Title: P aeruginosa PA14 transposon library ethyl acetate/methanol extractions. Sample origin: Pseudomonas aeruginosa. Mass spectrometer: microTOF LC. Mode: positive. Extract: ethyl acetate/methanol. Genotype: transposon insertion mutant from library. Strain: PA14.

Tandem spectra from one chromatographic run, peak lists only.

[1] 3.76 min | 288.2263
84.083   0.06
103.061   0.04
120.042   0.05
132.079   0.05
133.057   0.04
145.061   0.04
146.067   0.13
147.075   0.10
158.067   0.25
159.073   0.73
160.078   0.24
162.061   0.05
163.070   0.04
172.079   0.28
173.085   0.14
174.080   0.07
175.068   0.32
176.074   0.14
177.073   0.09
183.073   0.19
184.085   0.21
185.092   0.13
186.087   0.09
187.075   0.05
188.076   0.10
189.087   0.06
197.096   0.08
198.096   0.43
199.102   0.09
200.084   0.08
201.110   0.09
211.071   0.06
229.100   0.05
270.189   1.00
271.189   0.22
286.186   0.56

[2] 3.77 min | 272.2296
132.088   0.04
146.065   0.05
147.076   0.04
148.875   0.05
158.062   0.04
159.072   0.73
160.084   0.10
162.057   0.05
169.110   0.06
172.082   0.89
173.085   0.20
175.071   0.10
183.081   0.06
184.082   0.65
185.087   0.39
186.093   0.20
188.074   0.07
196.121   0.06
198.093   0.08
199.114   0.05
214.123   0.07
229.169   0.05
270.191   1.00

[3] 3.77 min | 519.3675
159.082   0.04
160.075   0.05
162.060   0.07
185.087   0.06
211.099   0.06
244.172   0.06
250.182   0.04
258.157   0.11
260.169   1.00
261.172   0.35
262.179   0.04
269.056   0.04
274.214   0.06
368.991   0.05
393.152   0.04
431.069   0.05
455.709   0.07

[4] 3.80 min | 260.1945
116.058   0.04
130.071   0.05
144.051   0.09
145.061   0.03
146.064   0.17
147.071   0.22
158.064   0.13
159.073   0.93
160.076   0.17
162.060   0.25
163.063   0.09
172.081   0.39
173.087   0.09
175.068   1.00
176.073   0.15
183.071   0.10
184.080   0.08
185.083   0.03
186.095   0.49
187.096   0.06
188.075   0.24
189.081   0.06
198.096   0.23
199.099   0.06
200.109   0.06
212.109   0.08
214.129   0.03
258.155   0.13

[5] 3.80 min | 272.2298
129.058   0.06
130.890   0.06
146.065   0.06
147.068   0.08
158.060   0.14
159.073   0.77
160.076   0.19
161.089   0.05
162.057   0.10
168.084   0.16
169.077   0.05
170.073   0.06
172.080   0.64
173.090   0.11
174.062   0.05
175.067   0.09
176.068   0.06
178.087   0.05
183.068   0.05
184.080   0.99
185.088   0.44
186.094   0.08
187.104   0.04
188.082   0.06
189.089   0.06
198.095   0.04
199.104   0.05
202.090   0.04
203.064   0.05
206.943   0.06
209.085   0.04
212.118   0.04
229.168   0.06
238.200   0.04
241.111   0.04
270.189   1.00

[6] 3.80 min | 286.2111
83.093   0.10
132.081   0.14
145.927   0.09
146.067   0.20
154.068   0.09
156.084   0.10
158.067   0.14
159.070   1.00
161.044   0.10
162.058   0.33
167.061   0.12
172.079   0.20
173.104   0.10
174.083   0.22
175.068   0.37
182.108   0.10
183.076   0.31
184.081   0.32
185.085   0.19
186.071   0.10
188.071   0.21
196.079   0.17
197.085   0.13
198.099   0.33
199.102   0.35
210.100   0.09
214.129   0.10
226.157   0.12
235.766   0.09
240.140   0.16
244.129   0.11
254.159   0.11
268.167   0.19
269.170   0.09
270.200   0.15
284.193   0.13

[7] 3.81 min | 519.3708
139.892   0.04
159.077   0.03
172.082   0.09
186.086   0.04
188.074   0.04
198.087   0.08
246.155   0.03
250.192   0.04
258.162   0.22
259.160   0.06
260.057   0.03
260.170   1.00
261.170   0.19
262.174   0.06
266.167   0.04
278.143   0.04
282.176   0.04
409.186   0.03

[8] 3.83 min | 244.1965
130.069   0.04
146.063   0.04
158.066   0.05
159.073   1.00
160.077   0.28
168.087   0.07
172.080   0.45
173.088   0.10
184.081   0.57
185.086   0.39
186.088   0.07
187.096   0.08
198.090   0.06
199.099   0.04
242.158   0.58

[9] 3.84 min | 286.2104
115.058   0.06
117.063   0.06
118.065   0.09
130.069   0.06
144.045   0.11
146.064   0.10
147.073   0.16
156.083   0.14
158.066   0.18
159.072   1.00
160.079   0.10
162.058   0.17
171.076   0.10
172.077   0.25
175.066   0.67
177.077   0.06
183.075   0.33
184.080   0.55
185.090   0.17
186.093   0.24
187.068   0.07
188.063   0.17
196.083   0.10
198.096   0.51
199.095   0.10
200.103   0.16
202.087   0.11
210.100   0.08
212.110   0.10
226.129   0.13
231.131   0.06
240.145   0.12
241.145   0.06
244.174   0.13
270.189   0.10
284.204   0.16

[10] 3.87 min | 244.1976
130.071   0.03
159.073   1.00
160.077   0.17
172.081   0.45
173.084   0.06
184.078   0.03

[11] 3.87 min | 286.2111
117.065   0.16
144.054   0.15
146.060   0.18
155.074   0.15
156.084   0.11
158.061   0.27
159.071   0.79
160.077   0.66
162.060   0.47
163.068   0.08
171.072   0.13
172.079   0.93
173.091   0.14
175.066   1.00
176.071   0.20
180.079   0.10
183.073   0.45
184.078   0.52
185.078   0.47
186.062   0.50
187.065   0.20
188.073   0.48
198.096   0.36
199.094   0.17
200.110   0.18
209.094   0.14
217.142   0.11
226.123   0.11
228.138   0.12
241.140   0.14
257.176   0.09
270.186   0.14
284.203   0.46

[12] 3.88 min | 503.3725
119.085   0.06
153.128   0.05
172.082   0.13
197.086   0.07
211.089   0.07
242.161   0.08
244.174   1.00
245.173   0.10
260.167   0.43
298.135   0.07
347.078   0.08
391.018   0.05
409.166   0.09

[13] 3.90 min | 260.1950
130.070   0.03
144.050   0.04
146.064   0.19
147.072   0.16
158.066   0.14
159.073   0.62
160.075   0.14
162.060   0.13
172.080   0.26
173.084   0.03
174.064   0.04
175.067   1.00
176.071   0.14
186.096   0.23
188.076   0.20
189.082   0.06
258.154   0.04

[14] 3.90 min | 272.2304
112.975   0.04
130.071   0.07
159.073   1.00
160.079   0.15
161.068   0.04
162.064   0.08
168.083   0.23
170.064   0.06
172.080   0.51
173.083   0.18
174.057   0.04
175.067   0.19
184.079   0.64
185.090   0.40
186.091   0.30
187.095   0.05
198.094   0.10
214.125   0.07
228.145   0.04
230.133   0.04
251.735   0.06
270.190   0.79

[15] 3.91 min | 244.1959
93.072   0.15
120.088   0.08
158.064   0.12
159.072   1.00
160.077   0.15
162.016   0.11
172.081   0.89
173.083   0.25
175.067   0.10
179.040   0.12
184.082   0.07
188.081   0.10
198.101   0.07
221.085   0.07
242.153   0.10

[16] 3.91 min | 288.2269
124.124   0.07
144.051   0.09
146.061   0.09
147.070   0.22
158.064   0.47
159.072   0.80
160.078   0.24
161.077   0.12
162.058   0.45
168.075   0.08
171.060   0.08
172.084   0.30
173.078   0.10
174.086   0.09
175.067   0.78
176.074   0.16
183.076   0.25
184.080   0.35
185.083   0.10
186.089   0.30
187.086   0.08
188.078   0.26
189.080   0.10
196.085   0.08
198.096   0.61
199.099   0.14
200.081   0.12
201.091   0.07
203.090   0.18
204.109   0.08
227.130   0.10
241.149   0.11
242.160   0.08
255.165   0.12
270.183   0.11
286.183   1.00

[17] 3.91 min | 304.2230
120.057   0.03
142.071   0.03
146.062   0.08
147.021   0.03
147.075   0.04
158.062   0.07
159.073   0.21
160.073   0.03
168.083   0.04
170.092   0.03
173.078   0.04
174.053   0.09
175.069   0.04
176.078   0.08
177.067   0.05
183.070   0.10
184.082   0.14
186.063   0.14
188.071   0.03
198.096   0.19
199.104   0.03
202.101   0.06
212.099   0.05
222.747   0.03
226.128   0.07
229.157   0.03
240.144   0.08
286.183   1.00
287.188   0.32
288.185   0.07
302.185   0.06

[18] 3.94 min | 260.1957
130.069   0.05
144.049   0.04
146.065   0.07
147.072   0.07
158.065   0.17
159.074   1.00
160.076   0.10
162.060   0.17
172.080   0.28
173.085   0.05
175.068   0.37
176.074   0.07
186.096   0.37
187.096   0.06
188.076   0.08
200.110   0.03
214.127   0.04

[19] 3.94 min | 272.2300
143.095   0.03
145.057   0.07
146.052   0.04
158.068   0.04
159.073   0.64
160.074   0.14
162.056   0.04
168.081   0.08
172.079   0.37
173.088   0.05
174.103   0.03
175.063   0.03
176.076   0.07
179.903   0.03
184.080   1.00
185.084   0.36
186.096   0.13
188.076   0.03
189.088   0.03
197.095   0.04
198.096   0.19
202.083   0.04
268.177   0.03
270.189   0.94

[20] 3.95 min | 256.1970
93.072   0.11
116.058   0.07
120.047   0.12
132.044   0.26
144.053   0.07
146.067   0.10
147.071   0.18
158.065   0.32
159.072   0.87
160.074   0.07
162.059   0.46
168.083   0.08
172.086   0.57
173.091   0.12
174.061   0.10
175.066   1.00
176.009   0.11
176.068   0.09
184.085   0.21
185.080   0.12
186.090   0.75
186.970   0.05
187.069   0.09
188.080   0.29
198.093   0.09
200.070   0.17
214.128   0.09
215.108   0.08
228.107   0.09
229.109   0.11
242.156   0.10

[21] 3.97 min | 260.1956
130.070   0.06
144.049   0.06
146.064   0.12
147.072   0.15
158.064   0.21
159.073   1.00
160.075   0.13
162.060   0.17
172.080   0.30
173.086   0.07
174.061   0.04
175.068   0.84
176.072   0.15
186.096   0.41
187.100   0.05
188.075   0.21
189.081   0.04
200.111   0.05
214.124   0.04

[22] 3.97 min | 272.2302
116.065   0.04
143.068   0.04
157.072   0.03
158.066   0.05
159.073   0.85
160.081   0.17
167.077   0.04
168.087   0.06
169.085   0.05
172.081   0.54
173.087   0.23
175.070   0.08
177.050   0.07
183.072   0.07
184.083   0.86
185.084   0.33
185.982   0.04
186.095   0.26
188.073   0.06
198.097   0.12
199.101   0.10
200.109   0.04
201.086   0.04
202.120   0.04
270.085   0.04
270.191   1.00

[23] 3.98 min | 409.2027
205.021   0.47
289.113   0.73
303.130   0.42
377.920   1.00
384.166   0.51

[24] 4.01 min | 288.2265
77.043   0.06
130.071   0.10
132.044   0.05
144.046   0.10
145.041   0.05
146.062   0.15
147.067   0.12
156.086   0.06
158.063   0.17
159.070   0.83
160.078   0.09
162.058   0.16
172.078   0.28
173.084   0.05
174.055   0.11
175.066   0.82
176.070   0.19
177.077   0.15
178.035   0.05
178.174   0.08
183.071   0.12
184.076   0.29
185.090   0.14
186.085   0.21
187.063   0.07
188.076   0.22
188.964   0.05
198.095   0.27
200.073   0.12
201.098   0.06
202.088   0.09
216.100   0.05
226.118   0.05
240.134   0.09
270.186   0.13
286.184   1.00

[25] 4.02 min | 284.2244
120.047   0.14
130.074   0.17
143.099   0.16
144.051   0.18
146.063   0.47
147.068   0.16
154.971   0.11
155.074   0.13
156.044   0.11
158.087   0.18
159.074   0.72
160.057   0.24
162.064   0.14
172.074   0.25
173.087   0.29
174.057   0.15
174.995   0.13
175.070   0.53
176.068   0.28
177.055   0.15
183.070   0.69
184.077   1.00
185.081   0.37
186.066   0.32
188.078   0.26
197.086   0.12
198.095   0.73
199.097   0.17
200.068   0.29
212.116   0.31
216.147   0.10
226.128   0.25
230.123   0.13
240.146   0.10
244.178   0.13
268.172   0.24

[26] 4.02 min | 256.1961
89.016   0.10
119.078   0.05
122.038   0.07
146.067   0.17
147.075   0.09
158.067   0.10
159.072   0.26
160.082   0.05
161.173   0.07
172.084   0.48
173.082   0.17
174.052   0.15
175.066   1.00
176.102   0.09
184.092   0.12
186.062   0.71
188.074   0.25
189.082   0.16
200.084   0.05
201.078   0.07
202.087   0.08
212.109   0.06
214.096   0.07
217.029   0.07
235.286   0.11

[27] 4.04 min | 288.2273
103.054   0.04
116.056   0.06
133.061   0.04
144.047   0.05
145.053   0.04
146.064   0.11
147.071   0.12
158.065   0.23
159.072   0.60
160.084   0.22
162.062   0.26
163.064   0.04
171.069   0.06
172.083   0.37
173.085   0.04
174.069   0.04
175.065   0.86
176.073   0.17
177.042   0.04
179.226   0.04
183.074   0.14
184.080   0.30
185.088   0.13
186.085   0.08
188.083   0.06
189.090   0.08
197.092   0.05
198.094   0.29
200.075   0.14
202.091   0.11
210.090   0.04
213.122   0.06
228.139   0.05
254.159   0.06
270.193   0.17
286.184   1.00

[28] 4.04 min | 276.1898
105.037   0.05
132.048   0.09
146.061   0.10
147.068   0.05
148.075   0.06
158.063   0.09
159.072   0.26
160.080   0.06
162.057   0.14
163.064   0.05
167.077   0.09
172.080   0.21
173.082   0.06
174.079   0.06
175.068   0.90
176.067   0.09
177.076   0.04
186.091   0.16
187.115   0.05
188.077   0.21
189.084   0.06
190.089   0.05
191.062   0.07
202.096   0.08
202.165   0.04
214.128   0.04
216.101   0.07
230.119   0.11
235.286   0.07
256.849   0.05
257.176   0.05
258.137   0.04
273.213   0.17
274.187   1.00

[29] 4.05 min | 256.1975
99.037   0.06
146.071   0.09
147.074   0.09
156.092   0.05
160.075   0.11
170.081   0.04
172.082   0.16
173.087   0.05
174.059   0.18
175.066   0.37
184.081   0.10
185.081   0.09
186.062   1.00
187.065   0.05
188.082   0.20
189.074   0.05
196.085   0.05
199.075   0.06
200.080   0.05
201.078   0.09
202.089   0.04
203.091   0.05
215.109   0.05
215.895   0.09
246.164   0.04

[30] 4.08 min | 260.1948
146.065   0.18
147.072   0.17
175.069   1.00
176.072   0.13
186.061   0.04
188.076   0.18
189.081   0.07
